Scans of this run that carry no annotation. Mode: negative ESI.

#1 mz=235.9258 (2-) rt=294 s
m/z, rel_int [%]
51.273, 4
83.445, 4
87.924, 83
88.932, 34
90.948, 9
101.940, 29
102.948, 49
103.919, 100
104.927, 8
106.943, 14
145.930, 54
146.924, 6
146.937, 41
164.930, 17
190.928, 11

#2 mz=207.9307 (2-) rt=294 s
m/z, rel_int [%]
55.914, 3
61.068, 3
76.141, 3
87.924, 87
88.932, 9
103.919, 100
104.927, 11
105.935, 10
106.943, 7
118.942, 7
123.945, 9
131.167, 3
141.227, 4
145.930, 8
162.933, 3
163.555, 4
179.935, 26
192.861, 3

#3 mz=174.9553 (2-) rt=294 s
m/z, rel_int [%]
116.927, 6
118.965, 21
146.960, 100
174.955, 11

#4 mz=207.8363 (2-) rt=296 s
m/z, rel_int [%]
59.770, 2
69.810, 2
80.964, 3
87.924, 98
88.932, 12
90.948, 3
101.939, 4
103.919, 100
104.927, 12
105.935, 10
106.943, 8
117.935, 4
118.942, 7
123.945, 10
125.872, 48
127.869, 94
145.930, 7
157.862, 7
159.859, 12
161.924, 4
162.838, 28
162.932, 2
163.846, 42
179.935, 26
207.836, 5

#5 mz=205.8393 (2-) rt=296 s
m/z, rel_int [%]
60.422, 2
85.929, 4
101.924, 5
123.877, 3
125.872, 100
157.862, 18
160.841, 27
161.849, 29
205.840, 5

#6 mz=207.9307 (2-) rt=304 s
m/z, rel_int [%]
51.121, 3
51.683, 3
53.517, 3
68.308, 3
87.924, 100
88.932, 11
90.947, 5
101.940, 5
103.919, 98
104.927, 15
105.934, 10
106.942, 7
118.942, 7
123.945, 7
125.777, 3
126.322, 3
127.869, 5
145.930, 10
162.934, 3
179.935, 24
187.424, 3

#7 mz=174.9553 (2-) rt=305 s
m/z, rel_int [%]
54.633, 2
116.927, 5
118.965, 20
146.960, 100
174.956, 11

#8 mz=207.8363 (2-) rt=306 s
m/z, rel_int [%]
59.771, 2
80.967, 3
87.924, 86
88.932, 10
90.948, 3
99.925, 2
101.940, 4
103.919, 100
104.927, 10
105.935, 10
106.943, 9
118.943, 5
123.945, 10
125.872, 47
127.869, 88
145.929, 7
157.862, 6
159.859, 13
161.926, 2
162.838, 29
163.846, 37
179.935, 27
207.836, 4

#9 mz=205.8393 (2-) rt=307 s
m/z, rel_int [%]
60.422, 3
85.929, 6
101.924, 5
125.872, 100
157.862, 15
160.841, 21
161.849, 29
177.939, 2
205.838, 4

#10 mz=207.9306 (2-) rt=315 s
m/z, rel_int [%]
59.540, 3
60.694, 3
61.009, 3
87.924, 95
88.932, 13
90.947, 3
103.919, 100
104.927, 12
105.934, 9
106.943, 6
118.942, 5
123.945, 6
127.868, 3
129.017, 3
145.929, 8
179.935, 25
217.435, 3

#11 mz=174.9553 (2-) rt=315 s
m/z, rel_int [%]
116.927, 4
118.965, 20
146.960, 100
174.955, 10

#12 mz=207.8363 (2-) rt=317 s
m/z, rel_int [%]
87.924, 80
88.932, 6
90.948, 3
101.940, 4
103.919, 100
104.927, 12
105.935, 11
106.943, 8
117.934, 2
118.943, 6
123.945, 11
125.872, 41
127.869, 73
145.930, 7
157.862, 5
159.859, 10
162.838, 25
163.846, 31
179.936, 24
207.837, 4

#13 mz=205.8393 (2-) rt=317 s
m/z, rel_int [%]
60.423, 2
85.929, 4
101.924, 6
123.876, 3
125.872, 100
157.862, 16
160.841, 22
161.849, 26
205.839, 4

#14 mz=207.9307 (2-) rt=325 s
m/z, rel_int [%]
65.472, 3
81.894, 3
82.488, 3
87.924, 76
88.932, 7
90.947, 3
99.417, 3
101.939, 5
103.919, 100
104.927, 9
105.934, 8
106.942, 8
118.942, 4
123.945, 8
145.929, 5
179.935, 25

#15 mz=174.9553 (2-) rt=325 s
m/z, rel_int [%]
116.927, 5
118.965, 20
146.960, 100
174.955, 10

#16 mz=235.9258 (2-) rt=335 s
m/z, rel_int [%]
61.808, 3
69.734, 3
80.815, 3
87.924, 58
88.932, 31
90.948, 7
101.940, 25
102.947, 38
103.919, 100
104.423, 4
104.927, 8
105.934, 4
106.942, 12
144.846, 4
145.930, 49
146.938, 41
164.930, 10
178.231, 4
190.927, 14
194.079, 4
194.491, 3
199.020, 3
199.832, 4
202.381, 3

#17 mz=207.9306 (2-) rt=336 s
m/z, rel_int [%]
57.689, 2
59.333, 3
87.924, 83
88.932, 8
101.940, 3
103.919, 100
104.927, 13
105.935, 10
106.942, 7
118.942, 6
123.945, 10
127.869, 4
145.596, 3
145.930, 5
179.935, 22

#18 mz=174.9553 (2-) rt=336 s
m/z, rel_int [%]
116.927, 6
118.965, 22
146.960, 100
174.955, 10

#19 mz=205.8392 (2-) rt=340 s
m/z, rel_int [%]
60.421, 3
85.929, 5
101.924, 6
125.872, 100
157.862, 14
160.841, 23
161.849, 26
177.939, 2
205.839, 4

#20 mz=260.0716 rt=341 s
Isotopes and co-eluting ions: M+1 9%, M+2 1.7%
m/z, rel_int [%]
53.019, 2
59.959, 3
61.987, 100
85.000, 3
196.068, 8

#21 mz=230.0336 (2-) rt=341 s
m/z, rel_int [%]
52.941, 2
53.591, 2
60.085, 2
66.502, 2
68.942, 3
132.867, 3
137.034, 3
151.050, 6
152.045, 11
194.056, 100
194.076, 5

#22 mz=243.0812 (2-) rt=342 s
m/z, rel_int [%]
71.924, 7
76.194, 7
120.214, 9
124.824, 7
142.726, 9
146.664, 7
153.052, 14
173.031, 8
190.994, 8
197.076, 100

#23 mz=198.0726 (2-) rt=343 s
m/z, rel_int [%]
86.201, 3
92.025, 5
93.029, 12
108.040, 4
122.024, 23
122.044, 3
123.027, 49
134.945, 3
137.034, 33
138.038, 84
150.018, 5
150.071, 5
151.022, 31
151.078, 11
153.051, 41
154.055, 100
154.068, 40
155.073, 87
174.622, 3
178.025, 5
179.029, 41
179.061, 17
180.068, 18

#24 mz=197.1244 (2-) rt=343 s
m/z, rel_int [%]
53.768, 3
92.026, 9
101.807, 4
104.240, 3
106.029, 4
118.838, 3
122.024, 54
137.035, 88
149.066, 4
150.019, 33
150.074, 9
153.052, 100
153.064, 23
154.069, 68
178.025, 34
178.057, 9
179.065, 9
216.136, 4

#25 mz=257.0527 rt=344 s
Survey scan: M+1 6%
m/z, rel_int [%]
50.675, 4
52.068, 3
55.499, 3
61.394, 5
61.987, 100
71.677, 3
72.693, 4
78.640, 3
129.314, 4
193.048, 9

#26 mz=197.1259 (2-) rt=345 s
m/z, rel_int [%]
51.108, 3
53.953, 3
69.786, 4
71.411, 3
74.745, 3
85.099, 3
90.855, 3
92.026, 7
99.847, 3
106.029, 5
106.475, 3
107.036, 5
121.475, 3
122.024, 44
137.035, 81
141.743, 3
150.019, 24
150.074, 6
153.052, 100
153.063, 23
154.069, 62
178.025, 23
178.058, 10
179.065, 12

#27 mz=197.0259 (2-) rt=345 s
m/z, rel_int [%]
92.025, 8
106.029, 4
107.036, 4
121.040, 3
122.024, 42
123.054, 3
137.035, 71
138.041, 3
149.067, 2
150.019, 28
150.074, 7
153.052, 100
153.063, 23
154.069, 73
178.025, 27
178.058, 10
179.065, 11

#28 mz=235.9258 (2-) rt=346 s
m/z, rel_int [%]
76.669, 4
87.924, 58
88.932, 31
90.948, 8
101.940, 29
102.948, 39
103.919, 100
104.213, 4
106.942, 12
116.660, 5
134.789, 4
145.930, 42
146.938, 47
164.930, 12
190.928, 14

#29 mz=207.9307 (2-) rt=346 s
m/z, rel_int [%]
58.178, 3
62.069, 3
72.725, 3
74.953, 7
87.924, 94
88.932, 11
90.947, 4
103.919, 100
104.927, 13
105.935, 11
106.942, 8
117.441, 3
118.943, 6
123.946, 14
145.930, 6
159.964, 3
162.932, 3
165.668, 3
179.936, 26
203.476, 3

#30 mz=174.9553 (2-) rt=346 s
m/z, rel_int [%]
116.928, 5
118.965, 20
146.960, 100
174.955, 10

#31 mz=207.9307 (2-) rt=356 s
m/z, rel_int [%]
69.670, 3
87.924, 100
88.932, 9
90.948, 3
94.641, 3
103.919, 100
104.927, 13
105.935, 13
106.942, 8
118.942, 7
123.945, 12
127.869, 4
140.736, 3
143.454, 3
145.929, 6
166.324, 3
179.936, 19

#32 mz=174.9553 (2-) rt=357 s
m/z, rel_int [%]
116.927, 4
118.965, 21
146.960, 100
174.955, 10

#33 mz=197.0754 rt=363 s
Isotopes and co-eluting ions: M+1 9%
m/z, rel_int [%]
101.062, 5
122.024, 13
137.034, 21
150.020, 5
153.051, 24
153.064, 7
154.069, 16
160.175, 5
160.841, 5
162.838, 10
178.024, 6
197.075, 100

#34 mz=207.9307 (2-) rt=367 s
m/z, rel_int [%]
55.509, 3
55.864, 3
66.945, 3
87.924, 93
88.932, 8
90.947, 5
101.940, 6
103.919, 100
104.926, 12
105.934, 12
106.942, 8
118.942, 9
123.945, 8
145.929, 5
179.936, 25

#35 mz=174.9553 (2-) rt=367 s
m/z, rel_int [%]
116.927, 4
118.965, 22
146.960, 100
174.956, 11

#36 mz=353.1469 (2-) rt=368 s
m/z, rel_int [%]
54.560, 4
71.049, 12
113.591, 5
122.023, 8
146.082, 27
151.051, 6
156.018, 5
194.056, 7
206.056, 89
223.083, 49
230.719, 5
298.702, 4
332.831, 5
353.147, 100

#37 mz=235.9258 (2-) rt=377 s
m/z, rel_int [%]
66.469, 4
68.466, 3
77.636, 3
87.924, 60
88.932, 31
90.947, 11
101.940, 25
102.948, 34
103.919, 100
104.927, 6
105.934, 8
106.942, 11
145.930, 43
146.938, 43
153.576, 4
164.930, 14
178.254, 4
182.941, 4
190.928, 14
235.924, 5

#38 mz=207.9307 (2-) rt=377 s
m/z, rel_int [%]
58.468, 3
60.519, 3
87.924, 85
88.932, 6
90.947, 3
92.356, 3
103.919, 100
104.927, 13
105.935, 12
106.943, 7
118.942, 6
119.529, 3
123.945, 13
124.682, 2
145.930, 4
179.935, 24
214.250, 3

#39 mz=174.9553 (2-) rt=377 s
m/z, rel_int [%]
116.927, 4
118.965, 20
146.960, 100
174.955, 10

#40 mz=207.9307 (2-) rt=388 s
m/z, rel_int [%]
69.810, 3
74.952, 3
77.512, 3
87.924, 85
88.932, 8
95.632, 3
101.940, 6
103.919, 100
104.927, 14
105.934, 9
106.943, 7
107.748, 3
118.942, 6
123.945, 13
143.132, 3
145.929, 4
179.936, 27

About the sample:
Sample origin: Homo sapiens
Mass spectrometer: Thermo Q Exactive HF hybrid Orbitrap
This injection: method: reversed phase C18, negative mode, targeted PRM, derivatized SCFA; material: stool; time: infancy; clinical group: no peanut allergy; chromatography: Reversed phase; Acquity BEH C18 (150 x 2mm, 1.7um); treatment: control_infant
Dataset: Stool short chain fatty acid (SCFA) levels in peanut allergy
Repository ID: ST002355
